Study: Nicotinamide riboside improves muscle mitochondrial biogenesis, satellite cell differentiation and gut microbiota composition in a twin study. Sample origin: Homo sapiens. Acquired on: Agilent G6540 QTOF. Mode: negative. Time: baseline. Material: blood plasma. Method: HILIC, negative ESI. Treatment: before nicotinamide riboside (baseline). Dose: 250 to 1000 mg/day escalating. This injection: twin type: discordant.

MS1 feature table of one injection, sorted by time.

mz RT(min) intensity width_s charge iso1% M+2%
388.993 3.38 1.0e3 6 - - -
728.999 3.38 1.0e3 6 - - -
465.001 3.38 1.0e3 7 - - -
286.995 3.38 1.0e3 6 - - -
480.561 3.38 1.0e3 13 - - -
759.001 3.38 9.8e2 7 - - -
516.995 3.38 9.2e2 9 - - -
707.004 3.38 9.1e2 22 - - -
274.995 3.38 9.1e2 17 - - -
484.555 3.38 9.1e2 12 - - -
851.011 3.38 8.6e2 9 - - -
713.012 3.38 8.3e2 7 - - -
310.994 3.38 8.2e2 15 - - -
829.003 3.38 8.2e2 13 - - -
482.995 3.39 1.2e3 11 - - -
542.999 3.39 1.1e3 35 - - -
456.993 3.39 1.1e3 8 - - -
494.994 3.39 1.1e3 17 - - -
623.004 3.39 1.1e3 7 - - -
638.994 3.39 1.1e3 5 - - -
506.996 3.39 1.1e3 29 - - -
442.992 3.39 1.1e3 13 - - -
619.001 3.39 1.0e3 15 - - -
608.997 3.39 1.0e3 20 - - -
252.991 3.39 1.0e3 16 - - -
449.000 3.39 1.0e3 7 - - -
1008.072 3.39 1.0e3 6 - - -
338.996 3.39 9.7e2 6 - - -
600.996 3.39 9.6e2 6 - - -
538.995 3.39 9.6e2 20 - - -
737.001 3.39 9.5e2 24 - - -
704.356 3.39 9.4e2 14 - - -
316.988 3.39 9.4e2 6 - - -
847.009 3.39 9.3e2 6 - - -
236.996 3.39 9.0e2 9 - - -
404.999 3.39 8.9e2 10 - - -
288.993 3.39 8.8e2 4 - - -
677.001 3.39 8.7e2 18 - - -
695.001 3.39 8.5e2 6 - - -
620.993 3.39 8.5e2 8 - - -
412.998 3.40 1.2e3 19 - - -
544.997 3.40 1.2e3 18 - - -
479.000 3.40 1.2e3 7 - - -
689.001 3.40 1.2e3 23 - - -
394.992 3.40 1.1e3 20 - - -
244.991 3.40 1.1e3 2 - - -
534.996 3.40 1.1e3 12 - - -
496.995 3.40 1.1e3 10 - - -
332.997 3.40 1.1e3 7 - - -
486.995 3.40 1.1e3 10 - - -
537.003 3.40 1.1e3 10 - - -
556.492 3.40 1.1e3 15 - - -
302.991 3.40 1.1e3 21 - - -
382.994 3.40 1.0e3 4 - - -
368.992 3.40 1.0e3 7 - - -
568.993 3.40 9.8e2 10 - - -
444.998 3.40 9.5e2 6 - - -
635.003 3.40 9.5e2 5 - - -
753.001 3.40 9.3e2 32 - - -
404.990 3.40 9.3e2 9 - - -
254.990 3.40 9.1e2 7 - - -
312.990 3.40 9.1e2 7 - - -
354.987 3.40 8.9e2 6 - - -
779.001 3.40 8.8e2 6 - - -
649.001 3.40 8.7e2 6 - - -
805.009 3.40 8.4e2 4 - - -
765.003 3.40 8.3e2 20 - - -
773.005 3.40 8.3e2 13 - - -
300.994 3.41 1.3e3 59 - - -
420.997 3.41 1.3e3 32 - - -
354.994 3.41 1.1e3 15 - - -
580.999 3.41 1.1e3 11 - - -
531.000 3.41 1.1e3 36 - - -
398.998 3.41 1.1e3 25 - - -
669.001 3.41 1.1e3 57 - - -
711.010 3.41 1.1e3 4 - - -
402.995 3.41 1.0e3 9 - - -
508.993 3.41 1.0e3 28 - - -
408.996 3.41 1.0e3 4 - - -
709.003 3.41 1.0e3 72 - - -
590.993 3.41 1.0e3 6 - - -
632.998 3.41 1.0e3 35 - - -
518.997 3.41 1.0e3 12 - - -
690.996 3.41 9.8e2 7 - - -
889.005 3.41 9.0e2 12 - - -
336.990 3.41 9.0e2 3 - - -
732.992 3.41 8.7e2 6 - - -
443.002 3.41 8.7e2 6 - - -
686.999 3.41 8.6e2 13 - - -
683.001 3.41 8.3e2 31 - - -
645.001 3.41 8.2e2 15 - - -
341.000 3.42 1.3e3 7 - - -
402.999 3.42 1.2e3 13 - - -
498.998 3.42 1.2e3 15 - - -
426.992 3.42 1.2e3 6 - - -
476.997 3.42 1.2e3 15 - - -
566.995 3.42 1.1e3 12 - - -
438.994 3.42 1.1e3 13 - - -
284.998 3.42 1.1e3 13 - - -
502.995 3.42 1.1e3 15 - - -
680.999 3.42 1.0e3 6 - - -
524.995 3.42 1.0e3 12 - - -
584.999 3.42 9.9e2 11 - - -
492.997 3.42 9.8e2 10 - - -
713.001 3.42 9.5e2 17 - - -
745.006 3.42 9.5e2 11 - - -
603.003 3.42 9.4e2 15 - - -
839.015 3.42 8.6e2 4 - - -
322.995 3.43 1.3e3 18 - - -
418.994 3.43 1.2e3 33 - - -
432.990 3.43 1.2e3 8 - - -
661.000 3.43 1.1e3 24 - - -
587.001 3.43 1.1e3 35 - - -
628.993 3.43 1.1e3 11 - - -
657.003 3.43 1.0e3 20 - - -
304.992 3.43 1.0e3 7 - - -
579.002 3.43 9.8e2 26 - - -
242.989 3.43 9.5e2 73 - - -
431.002 3.43 8.7e2 11 - - -
346.996 3.43 8.3e2 5 - - -
476.094 3.44 1.2e3 4 - - -
540.996 3.44 1.2e3 30 - - -
436.994 3.44 1.2e3 47 - - -
476.989 3.44 1.2e3 7 - - -
554.999 3.44 1.2e3 20 - - -
290.986 3.44 1.1e3 4 - - -
480.997 3.44 1.1e3 18 - - -
368.996 3.44 1.1e3 6 - - -
430.995 3.44 1.1e3 18 - - -
362.994 3.44 1.1e3 12 - - -
468.997 3.44 1.1e3 9 - - -
360.996 3.44 1.0e3 6 - - -
774.998 3.44 1.0e3 7 - - -
675.000 3.44 1.0e3 40 - - -
588.996 3.44 9.9e2 18 - - -
380.997 3.44 9.3e2 13 - - -
793.008 3.44 9.0e2 7 - - -
653.007 3.44 8.5e2 4 - - -
226.995 3.45 1.3e3 15 - - -
464.993 3.45 1.2e3 7 - - -
446.997 3.45 1.1e3 9 - - -
388.996 3.45 9.7e2 16 - - -
651.005 3.45 8.9e2 8 - - -
466.999 3.46 1.2e3 11 - - -
378.996 3.46 1.1e3 14 - - -
696.997 3.46 1.1e3 12 - - -
593.005 3.46 9.9e2 10 - - -
463.002 3.46 9.7e2 8 - - -
699.002 3.46 9.3e2 11 - - -
731.004 3.46 9.1e2 14 - - -
861.009 3.46 8.9e2 5 - - -
691.005 3.46 8.4e2 14 - - -
564.998 3.47 1.3e3 6 - - -
416.997 3.47 1.2e3 45 - - -
634.995 3.47 1.1e3 4 - - -
426.996 3.47 1.0e3 7 - - -
513.002 3.47 1.0e3 18 - - -
529.001 3.47 1.0e3 7 - - -
160.842 3.47 9.9e2 15 - - -
478.993 3.47 9.8e2 22 - - -
601.000 3.47 9.3e2 13 - - -
755.004 3.47 9.1e2 9 - - -
270.984 3.47 9.0e2 13 - - -
526.998 3.48 1.1e3 34 - - -
515.002 3.48 1.1e3 19 - - -
230.987 3.48 1.1e3 9 - - -
572.999 3.48 1.1e3 18 - - -
701.003 3.48 1.0e3 34 - - -
617.003 3.48 8.6e2 6 - - -
622.997 3.48 8.5e2 7 - - -
613.009 3.48 8.5e2 4 - - -
366.997 3.49 1.2e3 24 - - -
396.995 3.49 1.1e3 13 - - -
348.995 3.50 1.1e3 14 - - -
487.002 3.50 1.0e3 7 - - -
244.987 3.50 9.5e2 6 - - -
256.987 3.51 1.2e3 29 - - -
162.839 3.51 1.1e3 12 - - -
630.999 3.51 1.1e3 15 - - -
671.000 3.51 1.0e3 43 - - -
627.001 3.51 9.9e2 20 - - -
528.994 3.51 9.9e2 15 - - -
475.001 3.51 9.3e2 5 - - -
364.999 3.51 9.2e2 4 - - -
763.001 3.51 9.0e2 17 - - -
444.993 3.52 1.2e3 11 - - -
454.996 3.52 1.2e3 26 - - -
316.986 3.52 1.1e3 7 - - -
304.991 3.52 9.3e2 8 - - -
250.994 3.52 9.1e2 8 - - -
621.002 3.53 1.0e3 12 - - -
456.989 3.53 1.0e3 7 - - -
781.007 3.53 8.5e2 13 - - -
472.998 3.54 1.3e3 28 - - -
458.995 3.54 1.3e3 26 - - -
667.001 3.54 1.1e3 31 - - -
729.006 3.54 1.1e3 17 - - -
292.989 3.54 9.9e2 31 - - -
793.019 3.54 9.0e2 7 - - -
693.001 3.54 8.5e2 25 - - -
